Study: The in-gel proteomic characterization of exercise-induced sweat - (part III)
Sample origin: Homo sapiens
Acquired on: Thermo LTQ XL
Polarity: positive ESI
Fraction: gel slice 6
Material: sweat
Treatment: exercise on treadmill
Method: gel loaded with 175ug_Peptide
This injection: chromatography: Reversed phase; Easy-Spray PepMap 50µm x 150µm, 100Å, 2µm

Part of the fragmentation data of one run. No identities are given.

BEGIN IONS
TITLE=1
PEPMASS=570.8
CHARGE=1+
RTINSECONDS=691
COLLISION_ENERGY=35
555.7 364
554.8 999
554.1 958
537.2 280
531.8 212
478.7 538
459.0 685
458.1 279
437.0 941
436.0 269
END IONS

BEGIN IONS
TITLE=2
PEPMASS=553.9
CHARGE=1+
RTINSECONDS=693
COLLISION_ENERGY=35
536.8 139
535.8 999
535.0 300
517.7 145
459.1 161
457.9 81
439.9 310
438.8 287
418.0 104
158.9 135
END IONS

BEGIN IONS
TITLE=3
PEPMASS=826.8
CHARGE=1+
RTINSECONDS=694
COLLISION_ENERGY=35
809.6 66
808.8 292
807.6 110
780.5 118
732.6 219
712.6 235
711.6 175
708.2 157
690.8 999
689.9 264
END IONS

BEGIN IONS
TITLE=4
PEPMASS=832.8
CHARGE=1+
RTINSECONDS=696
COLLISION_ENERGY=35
815.0 85
814.3 66
796.1 33
786.7 32
738.7 88
718.9 140
718.0 74
696.8 999
696.1 166
560.9 91
END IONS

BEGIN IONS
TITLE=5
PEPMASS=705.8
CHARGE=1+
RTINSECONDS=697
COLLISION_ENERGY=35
690.4 107
689.7 172
688.6 879
660.7 167
631.0 74
612.8 596
592.9 999
591.9 363
570.8 390
569.7 241
END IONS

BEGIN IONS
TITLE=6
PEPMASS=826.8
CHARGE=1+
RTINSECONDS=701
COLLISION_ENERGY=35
809.8 60
808.7 259
807.9 103
732.8 288
712.7 124
711.9 206
707.9 73
690.9 999
689.9 299
689.3 61
END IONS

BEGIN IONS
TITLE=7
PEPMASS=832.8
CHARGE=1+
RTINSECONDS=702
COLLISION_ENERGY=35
815.5 30
814.5 109
812.9 26
738.7 140
718.6 163
696.9 999
696.0 169
560.9 171
431.0 45
424.9 58
END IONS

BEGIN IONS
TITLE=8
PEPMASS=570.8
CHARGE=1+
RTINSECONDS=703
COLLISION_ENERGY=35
562.5 82
555.9 154
554.8 999
554.1 434
552.4 96
479.0 406
478.1 130
459.0 384
458.1 109
437.0 745
END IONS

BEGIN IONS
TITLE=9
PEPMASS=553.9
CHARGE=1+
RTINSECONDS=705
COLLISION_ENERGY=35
537.8 203
536.9 999
536.0 433
478.5 273
461.0 710
460.2 335
441.0 221
440.2 290
418.9 316
417.9 185
END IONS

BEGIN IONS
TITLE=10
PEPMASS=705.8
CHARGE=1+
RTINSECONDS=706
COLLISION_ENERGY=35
687.8 999
687.0 674
678.6 175
620.5 266
611.7 753
610.8 180
591.8 997
590.7 458
569.9 514
568.9 790
END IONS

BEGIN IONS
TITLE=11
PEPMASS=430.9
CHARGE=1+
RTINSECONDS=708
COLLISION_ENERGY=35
412.9 152
412.0 48
343.2 53
342.1 97
340.9 35
336.8 250
317.1 72
316.4 43
294.9 200
158.9 999
END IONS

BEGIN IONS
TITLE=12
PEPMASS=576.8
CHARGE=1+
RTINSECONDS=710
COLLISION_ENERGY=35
576.8 305
559.8 320
558.9 999
558.0 659
483.0 652
482.0 308
463.0 437
462.2 360
440.9 450
439.9 264
END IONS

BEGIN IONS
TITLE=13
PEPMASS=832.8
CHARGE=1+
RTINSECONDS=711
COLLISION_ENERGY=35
814.3 38
738.8 128
738.1 32
718.8 89
718.0 45
696.8 999
696.0 116
560.8 157
431.0 35
425.0 63
END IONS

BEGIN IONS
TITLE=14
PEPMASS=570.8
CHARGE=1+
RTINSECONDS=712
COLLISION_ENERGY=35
555.9 159
554.7 999
529.1 55
500.3 62
478.9 161
477.8 83
459.1 218
458.4 162
437.0 333
436.2 144
END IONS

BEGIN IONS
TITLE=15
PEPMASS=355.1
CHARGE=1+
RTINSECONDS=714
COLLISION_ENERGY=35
339.2 41
337.8 23
336.8 127
335.9 24
284.9 119
266.9 999
260.9 32
END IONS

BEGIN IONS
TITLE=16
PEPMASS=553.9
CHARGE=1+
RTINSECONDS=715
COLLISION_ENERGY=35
536.9 999
536.1 473
534.2 147
513.6 128
478.4 247
460.9 768
459.8 147
440.9 340
440.1 217
419.0 315
END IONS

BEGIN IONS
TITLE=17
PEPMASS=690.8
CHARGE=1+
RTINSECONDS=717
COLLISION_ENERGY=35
673.7 112
672.7 629
671.6 106
647.2 87
644.8 101
614.7 115
596.9 999
596.3 192
576.8 287
554.9 626
END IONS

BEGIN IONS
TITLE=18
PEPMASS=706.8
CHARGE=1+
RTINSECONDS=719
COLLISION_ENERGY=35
691.6 272
690.7 889
689.8 180
614.8 930
613.9 155
612.4 184
594.8 776
594.0 207
572.9 999
571.8 147
END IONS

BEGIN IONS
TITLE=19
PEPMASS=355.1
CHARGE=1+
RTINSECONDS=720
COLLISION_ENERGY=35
339.1 55
336.9 148
336.0 26
284.9 113
267.1 999
261.0 45
END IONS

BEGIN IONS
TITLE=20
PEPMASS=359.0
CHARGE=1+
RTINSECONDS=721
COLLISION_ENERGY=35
358.9 70
357.2 34
341.9 76
340.9 999
339.9 38
338.7 83
326.9 71
270.0 73
269.3 57
264.8 76
END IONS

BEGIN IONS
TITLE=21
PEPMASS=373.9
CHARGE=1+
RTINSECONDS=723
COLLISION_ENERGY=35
357.0 166
356.0 999
355.0 514
333.0 56
330.1 79
327.4 63
279.9 154
279.1 196
238.2 91
158.9 242
END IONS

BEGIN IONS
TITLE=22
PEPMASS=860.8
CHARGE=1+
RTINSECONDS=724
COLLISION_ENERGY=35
842.7 700
841.8 339
775.9 160
766.9 199
765.9 118
746.7 748
745.8 999
724.7 536
723.7 415
588.1 125
END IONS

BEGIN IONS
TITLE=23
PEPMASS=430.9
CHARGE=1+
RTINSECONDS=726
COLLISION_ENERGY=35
430.9 34
412.9 132
411.9 34
343.1 35
342.1 77
337.0 230
336.4 25
316.9 62
295.0 192
159.0 999
END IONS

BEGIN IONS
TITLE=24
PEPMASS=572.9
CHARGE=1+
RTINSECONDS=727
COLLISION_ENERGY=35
572.8 119
555.9 115
554.8 999
552.9 83
478.8 292
475.0 52
458.9 415
458.0 47
437.0 316
436.2 76
END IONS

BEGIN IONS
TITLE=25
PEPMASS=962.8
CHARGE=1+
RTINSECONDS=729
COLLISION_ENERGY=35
944.7 39
944.1 21
868.7 72
848.8 62
826.7 999
690.9 41
END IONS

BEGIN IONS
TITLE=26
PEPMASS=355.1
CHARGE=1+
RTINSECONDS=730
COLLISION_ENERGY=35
339.1 38
336.9 170
285.0 126
284.4 27
267.0 999
261.0 31
END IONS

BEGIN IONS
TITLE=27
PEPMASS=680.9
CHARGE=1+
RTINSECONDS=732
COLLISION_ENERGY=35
680.5 122
662.9 999
661.9 225
586.9 860
585.1 79
583.8 98
567.0 588
566.0 144
544.8 990
543.3 85
END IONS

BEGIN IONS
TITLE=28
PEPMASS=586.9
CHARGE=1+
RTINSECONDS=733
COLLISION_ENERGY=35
586.7 217
569.8 95
568.7 999
550.8 87
492.9 660
492.2 150
473.0 191
472.0 108
450.9 409
398.6 63
END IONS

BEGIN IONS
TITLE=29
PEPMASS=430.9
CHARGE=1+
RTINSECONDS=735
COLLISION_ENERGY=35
431.0 43
412.9 151
412.0 40
343.2 60
342.1 64
336.9 272
336.2 28
317.0 34
294.9 199
158.9 999
END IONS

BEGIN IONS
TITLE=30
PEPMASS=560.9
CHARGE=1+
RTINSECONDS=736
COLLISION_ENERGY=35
560.8 105
542.9 999
541.9 391
525.0 114
467.0 905
466.3 222
446.9 146
425.0 538
424.3 144
159.0 158
END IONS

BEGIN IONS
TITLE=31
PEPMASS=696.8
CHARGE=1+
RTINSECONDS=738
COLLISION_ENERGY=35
678.8 56
602.8 82
582.9 59
560.8 999
END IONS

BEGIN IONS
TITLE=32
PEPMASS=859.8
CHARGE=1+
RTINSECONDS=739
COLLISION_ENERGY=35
859.7 166
842.7 182
841.7 734
840.7 663
765.9 252
765.1 477
745.9 999
745.1 816
723.8 439
722.8 705
END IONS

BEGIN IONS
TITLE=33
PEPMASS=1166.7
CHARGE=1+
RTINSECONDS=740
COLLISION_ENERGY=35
1148.5 447
1130.5 158
1072.5 166
1052.5 798
1051.8 722
1047.1 157
1030.7 999
1029.6 464
962.7 889
826.7 534
END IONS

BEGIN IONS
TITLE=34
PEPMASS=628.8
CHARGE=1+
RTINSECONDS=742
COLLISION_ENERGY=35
611.7 153
610.8 846
609.8 999
534.8 658
533.8 397
515.0 275
514.0 451
492.9 262
491.8 254
424.7 183
END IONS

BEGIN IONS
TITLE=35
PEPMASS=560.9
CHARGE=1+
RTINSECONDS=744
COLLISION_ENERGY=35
560.9 192
543.7 132
542.8 952
542.2 463
540.9 94
466.7 999
447.1 179
445.6 145
425.0 806
158.8 226
END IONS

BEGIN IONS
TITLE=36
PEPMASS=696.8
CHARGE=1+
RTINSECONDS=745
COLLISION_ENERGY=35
678.8 68
678.1 20
602.8 87
582.8 49
560.8 999
END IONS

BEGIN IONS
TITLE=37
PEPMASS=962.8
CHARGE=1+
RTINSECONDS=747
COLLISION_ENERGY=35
944.7 33
868.7 71
848.8 42
848.0 25
826.7 999
690.7 28
END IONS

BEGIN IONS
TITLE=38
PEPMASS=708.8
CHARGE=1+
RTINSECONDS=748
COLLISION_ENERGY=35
691.8 145
690.8 611
689.9 112
672.7 85
632.5 138
614.8 999
594.9 490
593.8 247
573.0 574
571.9 113
END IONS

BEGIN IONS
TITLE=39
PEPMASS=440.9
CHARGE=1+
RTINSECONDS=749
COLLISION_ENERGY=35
441.1 70
422.8 999
421.9 480
421.1 148
354.8 71
347.0 203
346.0 87
325.9 68
303.9 94
159.0 348
END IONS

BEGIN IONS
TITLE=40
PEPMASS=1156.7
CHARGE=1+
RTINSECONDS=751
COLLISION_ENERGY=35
1138.5 97
1062.9 33
1062.2 20
1042.6 80
1041.9 74
1020.5 999
1018.9 30
884.6 221
826.7 95
748.7 45
END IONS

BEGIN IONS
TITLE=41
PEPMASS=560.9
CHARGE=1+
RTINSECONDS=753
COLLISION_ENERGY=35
560.6 294
542.9 999
542.1 301
524.9 76
466.9 873
466.1 101
446.9 213
446.0 93
424.9 689
158.9 244
END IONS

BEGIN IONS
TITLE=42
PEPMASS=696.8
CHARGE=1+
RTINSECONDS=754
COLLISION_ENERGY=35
678.8 81
678.2 21
602.9 91
583.0 38
582.3 24
560.8 999
END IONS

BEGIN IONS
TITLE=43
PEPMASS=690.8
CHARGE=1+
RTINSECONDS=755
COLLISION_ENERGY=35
690.9 43
672.9 309
672.1 232
614.5 52
613.7 49
596.8 999
576.7 145
572.5 43
554.9 258
553.9 39
END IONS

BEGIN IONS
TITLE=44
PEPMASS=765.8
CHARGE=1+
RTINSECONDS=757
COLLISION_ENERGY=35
747.7 992
746.7 783
721.9 211
671.9 735
670.8 365
651.9 494
650.9 999
629.8 757
628.8 613
560.9 521
END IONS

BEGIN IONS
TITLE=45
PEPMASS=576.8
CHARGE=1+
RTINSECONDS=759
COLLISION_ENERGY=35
576.8 191
558.9 999
558.1 239
540.9 118
482.9 616
481.9 107
480.9 148
462.9 491
462.0 107
441.0 234
END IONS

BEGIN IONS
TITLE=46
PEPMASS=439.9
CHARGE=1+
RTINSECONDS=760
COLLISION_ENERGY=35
439.8 171
422.9 151
421.8 999
420.9 794
344.9 412
343.1 119
326.0 216
325.3 149
304.0 102
303.0 91
END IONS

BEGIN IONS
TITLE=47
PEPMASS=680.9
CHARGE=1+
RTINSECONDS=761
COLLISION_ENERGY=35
680.5 184
662.7 709
661.8 140
644.9 205
604.6 245
586.8 999
566.8 310
566.1 142
545.0 718
544.1 158
END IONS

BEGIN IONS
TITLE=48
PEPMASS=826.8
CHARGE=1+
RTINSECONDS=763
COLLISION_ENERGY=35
826.4 65
808.7 233
807.8 121
732.7 258
712.9 163
711.9 131
708.1 88
690.9 999
689.9 175
560.8 51
END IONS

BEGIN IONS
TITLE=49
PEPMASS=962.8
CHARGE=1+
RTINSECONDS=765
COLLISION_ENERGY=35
944.7 48
868.9 64
868.3 22
848.9 65
848.2 50
826.7 999
825.9 99
690.8 23
END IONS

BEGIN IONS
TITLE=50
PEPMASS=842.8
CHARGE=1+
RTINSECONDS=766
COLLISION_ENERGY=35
842.6 143
824.7 999
823.7 521
748.9 390
747.8 167
728.8 815
727.6 468
706.9 853
706.0 448
560.8 603
END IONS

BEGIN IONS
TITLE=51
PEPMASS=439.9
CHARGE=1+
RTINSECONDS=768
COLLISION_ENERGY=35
439.9 81
422.9 138
421.9 999
420.9 653
345.9 108
344.9 233
325.8 254
324.9 68
302.8 100
159.0 73
END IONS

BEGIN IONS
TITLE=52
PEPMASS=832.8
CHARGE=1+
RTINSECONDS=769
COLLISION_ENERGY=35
814.7 142
813.8 59
738.7 230
718.8 135
717.8 38
696.9 999
696.3 246
560.8 132
431.1 43
425.0 59
END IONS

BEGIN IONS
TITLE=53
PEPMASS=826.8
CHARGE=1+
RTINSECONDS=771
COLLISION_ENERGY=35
826.8 41
808.7 243
807.8 117
732.8 174
712.9 175
711.9 76
708.1 76
690.8 999
689.8 138
561.0 46
END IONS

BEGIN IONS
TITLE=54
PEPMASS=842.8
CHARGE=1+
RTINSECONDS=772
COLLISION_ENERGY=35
842.7 181
824.8 872
824.1 777
823.3 399
748.8 380
728.7 999
727.7 534
706.9 866
705.9 553
560.8 615
END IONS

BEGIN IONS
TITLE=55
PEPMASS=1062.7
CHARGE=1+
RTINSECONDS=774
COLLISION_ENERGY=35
1044.6 454
1005.2 157
986.5 219
968.5 573
948.8 408
947.7 534
944.6 167
926.6 999
925.7 596
912.0 187
END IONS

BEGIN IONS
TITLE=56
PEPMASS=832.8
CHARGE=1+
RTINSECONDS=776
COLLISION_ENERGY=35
814.8 145
813.8 75
738.7 173
718.8 115
717.8 38
696.8 999
696.0 145
560.8 132
430.8 34
424.8 56
END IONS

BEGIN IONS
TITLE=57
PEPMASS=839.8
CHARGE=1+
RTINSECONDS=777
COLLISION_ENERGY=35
821.7 999
820.6 408
745.7 315
743.4 129
725.7 621
724.8 335
703.9 811
702.8 956
566.7 174
431.0 282
END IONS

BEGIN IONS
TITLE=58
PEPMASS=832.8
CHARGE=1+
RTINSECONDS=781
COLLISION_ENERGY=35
814.7 184
813.7 55
738.7 171
718.8 129
718.0 33
696.8 999
696.1 153
560.8 123
431.0 50
424.9 45
END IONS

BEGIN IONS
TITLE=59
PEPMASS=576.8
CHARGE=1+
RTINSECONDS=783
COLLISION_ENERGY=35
577.0 129
559.8 124
558.8 999
558.0 328
500.8 137
482.8 536
482.1 130
462.9 339
462.1 140
441.0 220
END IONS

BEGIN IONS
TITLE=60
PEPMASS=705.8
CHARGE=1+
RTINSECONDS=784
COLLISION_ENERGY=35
687.7 999
686.7 747
629.0 115
621.0 161
611.8 696
610.9 527
592.0 415
590.8 667
569.9 489
568.9 438
END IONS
